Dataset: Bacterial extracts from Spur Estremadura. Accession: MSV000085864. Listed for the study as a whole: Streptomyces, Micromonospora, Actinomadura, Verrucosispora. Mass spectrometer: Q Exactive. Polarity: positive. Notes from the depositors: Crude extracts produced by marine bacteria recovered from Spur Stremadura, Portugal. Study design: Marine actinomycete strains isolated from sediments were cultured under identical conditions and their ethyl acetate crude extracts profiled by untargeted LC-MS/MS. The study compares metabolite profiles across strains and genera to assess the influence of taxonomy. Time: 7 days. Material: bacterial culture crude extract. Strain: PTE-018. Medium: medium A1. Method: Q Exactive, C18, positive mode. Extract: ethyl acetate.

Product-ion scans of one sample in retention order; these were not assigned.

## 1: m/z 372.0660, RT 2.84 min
mz | 98.9845 | 111.0443 | 111.9210 | 129.0548 | 147.0647 | 174.9923 | 251.0000 | 325.8739 | 327.0073 | 363.8063
height | 100 | 4 | 4 | 6 | 5 | 42 | 25 | 6 | 13 | 4

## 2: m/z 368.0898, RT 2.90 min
mz | 82.9847 | 98.9847 | 205.0570 | 211.0163 | 281.0576 | 283.0732 | 297.0520 | 299.0359 | 299.0685 | 301.0848 | 317.0798 | 327.0627 | 338.8130 | 345.0737
height | 4 | 8 | 4 | 6 | 10 | 32 | 8 | 5 | 74 | 38 | 6 | 100 | 4 | 57

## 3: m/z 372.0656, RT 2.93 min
mz | 90.9771 | 98.9846 | 101.0597 | 169.1872 | 174.9924 | 214.1602 | 250.9990 | 325.8747 | 327.0077 | 364.8596
height | 6 | 100 | 6 | 5 | 32 | 4 | 20 | 7 | 6 | 5

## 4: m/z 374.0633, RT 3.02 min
mz | 75.9502 | 90.9768 | 97.9873 | 98.9846 | 174.9928 | 176.9893 | 239.2423 | 250.9996 | 252.9970 | 296.8912 | 329.0045
height | 4 | 5 | 4 | 100 | 26 | 14 | 5 | 9 | 18 | 5 | 10

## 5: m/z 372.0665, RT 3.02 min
mz | 90.9771 | 94.8851 | 98.9846 | 129.0543 | 147.0651 | 151.8750 | 174.9918 | 251.0005 | 325.8729 | 327.0078
height | 8 | 4 | 100 | 5 | 6 | 4 | 40 | 19 | 6 | 11

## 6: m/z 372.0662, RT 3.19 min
mz | 86.0588 | 90.9771 | 98.9846 | 111.0447 | 122.9234 | 129.0545 | 147.0647 | 174.9919 | 251.0003 | 325.8351 | 327.0078 | 334.2614
height | 4 | 8 | 100 | 4 | 4 | 5 | 6 | 41 | 26 | 5 | 11 | 5

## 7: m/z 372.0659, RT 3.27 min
mz | 98.9846 | 129.0550 | 130.0580 | 174.9922 | 197.8989 | 250.9999 | 293.2182 | 327.0075
height | 100 | 6 | 4 | 38 | 4 | 18 | 5 | 7

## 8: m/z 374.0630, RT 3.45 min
mz | 90.9770 | 98.9846 | 174.9921 | 176.9892 | 250.9993 | 252.9972 | 320.6590 | 327.8680 | 329.0047
height | 9 | 100 | 26 | 10 | 7 | 14 | 5 | 8 | 14

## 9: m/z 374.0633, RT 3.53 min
mz | 90.9772 | 98.9846 | 101.1359 | 174.9920 | 176.9897 | 239.7726 | 250.9988 | 252.9963 | 291.8264 | 329.0048
height | 8 | 100 | 4 | 28 | 7 | 5 | 5 | 11 | 5 | 11

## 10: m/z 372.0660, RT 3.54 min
mz | 90.9775 | 98.9846 | 101.0604 | 129.0553 | 174.9923 | 251.0007 | 288.8517 | 325.8755 | 359.1797
height | 9 | 100 | 4 | 7 | 30 | 23 | 4 | 6 | 4

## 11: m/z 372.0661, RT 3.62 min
mz | 90.9767 | 98.9846 | 129.0549 | 174.9925 | 205.7907 | 251.0011 | 258.8943 | 327.0062
height | 8 | 100 | 7 | 31 | 4 | 18 | 4 | 8

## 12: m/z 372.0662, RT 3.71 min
mz | 90.9772 | 98.9846 | 111.0443 | 129.0546 | 147.0653 | 174.9919 | 250.9999 | 275.8959 | 327.0074 | 349.6978
height | 7 | 100 | 5 | 9 | 7 | 34 | 23 | 5 | 11 | 5

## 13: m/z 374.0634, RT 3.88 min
mz | 90.9772 | 98.9846 | 174.9921 | 176.9890 | 227.9413 | 251.0016 | 252.9972 | 327.8730 | 329.0054
height | 11 | 100 | 19 | 10 | 4 | 6 | 15 | 5 | 6

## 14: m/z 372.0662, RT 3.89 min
mz | 90.9772 | 98.9846 | 129.0543 | 148.8534 | 174.9921 | 241.1725 | 250.9996 | 305.3645 | 325.8728 | 327.0079 | 361.7885
height | 5 | 100 | 5 | 4 | 38 | 4 | 17 | 15 | 8 | 7 | 4

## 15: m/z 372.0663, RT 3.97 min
mz | 90.9771 | 98.9846 | 111.0444 | 129.0544 | 147.0651 | 174.9918 | 251.0010 | 327.0090
height | 8 | 100 | 8 | 7 | 6 | 40 | 24 | 9

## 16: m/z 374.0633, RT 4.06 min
mz | 90.9769 | 98.9845 | 174.9922 | 176.9890 | 251.0000 | 252.9977 | 260.8893 | 305.3690 | 329.0037
height | 12 | 100 | 26 | 13 | 9 | 14 | 6 | 5 | 10

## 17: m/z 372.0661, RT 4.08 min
mz | 90.9773 | 98.9846 | 141.1521 | 147.0648 | 174.9921 | 251.0001 | 327.0099 | 338.6987
height | 10 | 100 | 4 | 5 | 34 | 23 | 6 | 5

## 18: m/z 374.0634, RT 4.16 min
mz | 90.9773 | 98.9846 | 154.0123 | 174.9922 | 176.9882 | 251.0008 | 252.9975 | 329.0038
height | 11 | 100 | 4 | 21 | 11 | 12 | 15 | 11

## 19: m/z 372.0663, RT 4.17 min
mz | 90.9771 | 98.9846 | 111.0445 | 146.0714 | 147.0639 | 174.9920 | 182.2110 | 250.9995 | 327.0076
height | 11 | 100 | 4 | 4 | 6 | 37 | 5 | 29 | 6

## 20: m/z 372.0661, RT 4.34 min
mz | 90.9769 | 98.9846 | 111.0441 | 129.0545 | 142.1418 | 147.0650 | 174.9924 | 200.2111 | 251.0000 | 323.1703 | 325.8707 | 327.0076 | 342.6823 | 360.3801
height | 13 | 100 | 6 | 6 | 5 | 10 | 38 | 5 | 21 | 5 | 6 | 8 | 5 | 6

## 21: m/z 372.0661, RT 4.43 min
mz | 90.9771 | 98.9845 | 129.0546 | 147.0651 | 148.9049 | 173.8470 | 174.9920 | 185.0628 | 249.0122 | 250.9996 | 327.0072
height | 12 | 100 | 5 | 5 | 4 | 4 | 34 | 4 | 4 | 27 | 5

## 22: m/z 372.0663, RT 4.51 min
mz | 78.0952 | 90.9770 | 98.9846 | 129.0545 | 174.9922 | 195.9329 | 250.9998 | 327.0084
height | 4 | 11 | 100 | 8 | 34 | 5 | 15 | 9

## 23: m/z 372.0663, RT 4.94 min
mz | 90.9771 | 98.9846 | 129.0543 | 147.0663 | 174.9921 | 250.9999 | 274.9107 | 327.0091
height | 7 | 100 | 7 | 6 | 33 | 21 | 5 | 8

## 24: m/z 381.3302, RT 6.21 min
mz | 90.9777 | 111.1390 | 113.0165 | 129.0479 | 131.0271 | 145.0428 | 149.8407 | 175.2165 | 305.3680 | 323.3417 | 347.2856 | 363.3186 | 365.2984 | 381.3296
height | 1 | 1 | 1 | 13 | 1 | 17 | 1 | 1 | 1 | 1 | 1 | 7 | 3 | 100

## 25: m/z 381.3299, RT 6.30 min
mz | 113.0024 | 113.0167 | 129.0479 | 131.0270 | 145.0427 | 147.0226 | 148.0970 | 347.2870 | 363.3189 | 365.2983 | 381.3293
height | 1 | 1 | 12 | 3 | 15 | 1 | 1 | 2 | 7 | 4 | 100

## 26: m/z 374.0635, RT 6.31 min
mz | 98.9846 | 174.9925 | 176.9894 | 222.0091 | 223.8665 | 251.0005 | 252.9968 | 295.8397 | 329.0062 | 359.3363
height | 100 | 29 | 15 | 4 | 4 | 6 | 20 | 4 | 9 | 4

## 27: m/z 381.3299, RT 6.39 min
mz | 77.0056 | 113.0169 | 129.0480 | 131.0274 | 145.0428 | 147.0223 | 148.0964 | 345.2749 | 347.2874 | 363.3183 | 365.2985 | 381.3294
height | 1 | 1 | 11 | 2 | 16 | 1 | 1 | 1 | 2 | 6 | 4 | 100

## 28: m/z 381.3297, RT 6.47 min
mz | 95.0164 | 113.0169 | 129.0480 | 131.0273 | 145.0428 | 147.0220 | 347.2871 | 363.3188 | 365.2984 | 381.3294
height | 1 | 1 | 13 | 2 | 16 | 1 | 3 | 7 | 4 | 100

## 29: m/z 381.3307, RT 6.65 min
mz | 88.0764 | 89.0604 | 113.0168 | 129.0480 | 131.0272 | 145.0427 | 147.0227 | 181.2223 | 340.3574 | 347.2872 | 360.7462 | 363.3183 | 365.2988 | 381.3294
height | 1 | 1 | 1 | 11 | 2 | 15 | 1 | 1 | 18 | 2 | 1 | 6 | 3 | 100

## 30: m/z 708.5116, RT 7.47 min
mz | 327.0777 | 383.1406 | 439.2031 | 495.2656 | 551.3282 | 607.3907 | 663.4534
height | 11 | 25 | 52 | 100 | 52 | 56 | 50

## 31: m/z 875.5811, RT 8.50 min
mz | 87.0452 | 149.0234 | 198.9916 | 441.2962 | 442.2990 | 443.3037 | 455.3157 | 456.3156 | 457.2093 | 457.2704 | 457.3166 | 609.2739 | 803.2646 | 822.2552
height | 3 | 7 | 3 | 9 | 12 | 9 | 7 | 17 | 6 | 100 | 6 | 3 | 3 | 3

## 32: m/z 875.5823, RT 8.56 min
mz | 101.0968 | 149.0232 | 180.9806 | 198.9904 | 285.7587 | 383.4681 | 441.3012 | 442.3005 | 443.3036 | 455.3160 | 456.3155 | 457.2698 | 457.3213 | 722.3157
height | 4 | 20 | 5 | 11 | 5 | 4 | 18 | 20 | 18 | 20 | 26 | 100 | 9 | 5

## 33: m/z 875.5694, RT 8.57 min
mz | 85.1017 | 100.0762 | 149.0235 | 198.9908 | 441.2961 | 442.3001 | 443.3029 | 455.3145 | 456.3167 | 457.2694 | 457.3199 | 697.2772 | 711.5112 | 765.0750
height | 6 | 4 | 28 | 16 | 13 | 15 | 11 | 19 | 26 | 100 | 12 | 4 | 5 | 5

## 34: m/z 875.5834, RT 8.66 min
mz | 85.1019 | 149.0235 | 180.9797 | 198.9908 | 404.2565 | 419.3159 | 441.2979 | 442.3017 | 443.3029 | 455.3133 | 456.3150 | 457.2700 | 457.3217 | 612.9366
height | 11 | 78 | 13 | 28 | 6 | 12 | 47 | 63 | 39 | 40 | 64 | 100 | 27 | 6

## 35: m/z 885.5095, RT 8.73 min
mz | 149.0234 | 150.0267 | 198.9645 | 242.9541 | 311.0896 | 355.0797 | 467.2048
height | 7 | 3 | 15 | 8 | 12 | 21 | 100

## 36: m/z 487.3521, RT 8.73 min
mz | 80.0962 | 149.0235 | 202.9620 | 203.9650 | 218.9259 | 220.9726 | 221.9756 | 316.0895 | 333.0973 | 334.1009 | 417.9533 | 446.2249
height | 3 | 12 | 94 | 21 | 4 | 100 | 22 | 6 | 21 | 25 | 3 | 14

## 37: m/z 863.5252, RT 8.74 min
mz | 198.9908 | 202.9621 | 220.9726 | 315.0882 | 315.1574 | 333.0970 | 441.2974 | 442.2980 | 443.3025 | 444.3059 | 445.2219
height | 2 | 18 | 18 | 2 | 2 | 9 | 100 | 3 | 5 | 2 | 7

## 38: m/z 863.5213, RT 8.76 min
mz | 198.9905 | 202.9622 | 220.9728 | 333.0976 | 441.2976 | 442.3018 | 443.3036 | 444.3074 | 445.2222
height | 3 | 20 | 21 | 11 | 100 | 3 | 5 | 3 | 7

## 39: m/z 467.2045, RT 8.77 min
mz | 149.0232 | 150.0268 | 151.0286 | 198.9647 | 224.9449 | 242.9545 | 311.0897 | 355.0797 | 467.2049
height | 1 | 1 | 1 | 37 | 1 | 15 | 22 | 33 | 100

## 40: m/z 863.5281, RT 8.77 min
mz | 198.9910 | 202.9620 | 220.9726 | 333.0974 | 441.2974 | 442.3018 | 443.3041 | 445.2223
height | 5 | 17 | 20 | 12 | 100 | 3 | 3 | 6

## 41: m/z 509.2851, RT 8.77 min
mz | 198.9645 | 242.9545 | 311.0895 | 312.0916 | 315.1564 | 355.0794 | 356.0828 | 441.2975 | 467.2057 | 468.2083
height | 10 | 4 | 4 | 4 | 3 | 5 | 8 | 100 | 7 | 48

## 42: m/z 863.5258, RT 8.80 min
mz | 180.9800 | 198.9908 | 202.9620 | 220.9727 | 333.0966 | 441.2974 | 442.3000 | 443.3029 | 444.3084 | 445.2228
height | 3 | 6 | 17 | 19 | 12 | 100 | 3 | 3 | 2 | 5

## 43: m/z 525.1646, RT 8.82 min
mz | 198.9646 | 242.9548 | 311.0895 | 355.0794 | 467.2052
height | 19 | 11 | 16 | 22 | 100

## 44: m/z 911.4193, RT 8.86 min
mz | 198.9647 | 242.9546 | 311.0896 | 355.0799 | 467.2049
height | 17 | 7 | 12 | 17 | 100

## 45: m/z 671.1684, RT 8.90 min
mz | 100.0762 | 198.9648 | 242.9541 | 311.0899 | 355.0797 | 467.2049
height | 3 | 13 | 7 | 10 | 17 | 100

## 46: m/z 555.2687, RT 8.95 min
mz | 90.9776 | 92.0271 | 124.9380 | 198.9742 | 208.1868 | 214.9903 | 234.9186 | 240.0023 | 463.2191 | 555.2671
height | 4 | 2 | 6 | 79 | 3 | 6 | 3 | 3 | 100 | 47

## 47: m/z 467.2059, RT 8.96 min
mz | 90.9767 | 163.8099 | 174.0532 | 198.9649 | 218.1749 | 242.9547 | 311.0898 | 313.2734 | 355.0798 | 467.2050
height | 3 | 2 | 2 | 36 | 3 | 14 | 22 | 2 | 36 | 100

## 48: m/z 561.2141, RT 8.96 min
mz | 146.9588 | 157.0159 | 159.0315 | 169.0524 | 169.9746 | 187.9851 | 192.9640 | 228.9311 | 251.9469 | 295.9371 | 313.9476 | 341.0562 | 364.0724 | 426.0725
height | 24 | 15 | 26 | 15 | 55 | 22 | 23 | 100 | 38 | 27 | 34 | 24 | 19 | 28

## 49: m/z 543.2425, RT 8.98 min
mz | 144.9809 | 162.9913 | 192.9474 | 210.9585 | 254.9484 | 257.1058 | 272.9583 | 275.1165 | 293.1278 | 305.0724 | 323.0828 | 385.0845 | 479.1987 | 497.2086
height | 21 | 16 | 19 | 17 | 11 | 17 | 23 | 100 | 23 | 15 | 14 | 21 | 43 | 51

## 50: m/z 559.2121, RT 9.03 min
mz | 90.9482 | 113.9640 | 144.9583 | 162.9687 | 167.9741 | 187.9461 | 205.9565 | 239.0727 | 257.0833 | 280.0994 | 293.9364 | 296.0940 | 362.0720 | 406.0621
height | 34 | 83 | 51 | 41 | 80 | 67 | 32 | 72 | 80 | 100 | 36 | 45 | 65 | 48

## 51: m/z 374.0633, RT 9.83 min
mz | 90.9772 | 98.9846 | 127.0978 | 128.9606 | 174.9919 | 176.9883 | 250.9997 | 252.9964 | 299.8764 | 327.8688
height | 17 | 100 | 7 | 6 | 21 | 12 | 10 | 18 | 10 | 9

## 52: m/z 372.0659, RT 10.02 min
mz | 90.9772 | 98.9846 | 118.8937 | 129.0547 | 174.9926 | 192.0632 | 250.9996 | 325.8741 | 327.0091
height | 10 | 100 | 5 | 10 | 24 | 5 | 25 | 9 | 8

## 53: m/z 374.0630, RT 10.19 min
mz | 90.9768 | 98.9846 | 102.9307 | 127.0187 | 174.9925 | 176.9896 | 250.9986 | 252.9966 | 288.2352 | 327.8697 | 329.0049
height | 15 | 100 | 5 | 5 | 32 | 18 | 7 | 21 | 6 | 9 | 8

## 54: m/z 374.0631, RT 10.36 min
mz | 90.9770 | 98.9846 | 174.9921 | 176.9895 | 201.9171 | 251.0010 | 252.9976 | 299.8734 | 329.0034
height | 16 | 100 | 22 | 9 | 6 | 12 | 16 | 5 | 7

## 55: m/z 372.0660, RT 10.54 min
mz | 90.9771 | 97.0976 | 98.9846 | 174.0443 | 174.9925 | 250.9998 | 325.8741 | 327.0074
height | 13 | 5 | 100 | 5 | 28 | 18 | 12 | 13

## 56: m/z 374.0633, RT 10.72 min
mz | 90.9772 | 98.9846 | 174.9920 | 176.9887 | 191.0872 | 212.7944 | 234.7335 | 251.0006 | 252.9963 | 329.0040 | 353.1140
height | 14 | 100 | 22 | 15 | 6 | 7 | 5 | 13 | 10 | 7 | 6
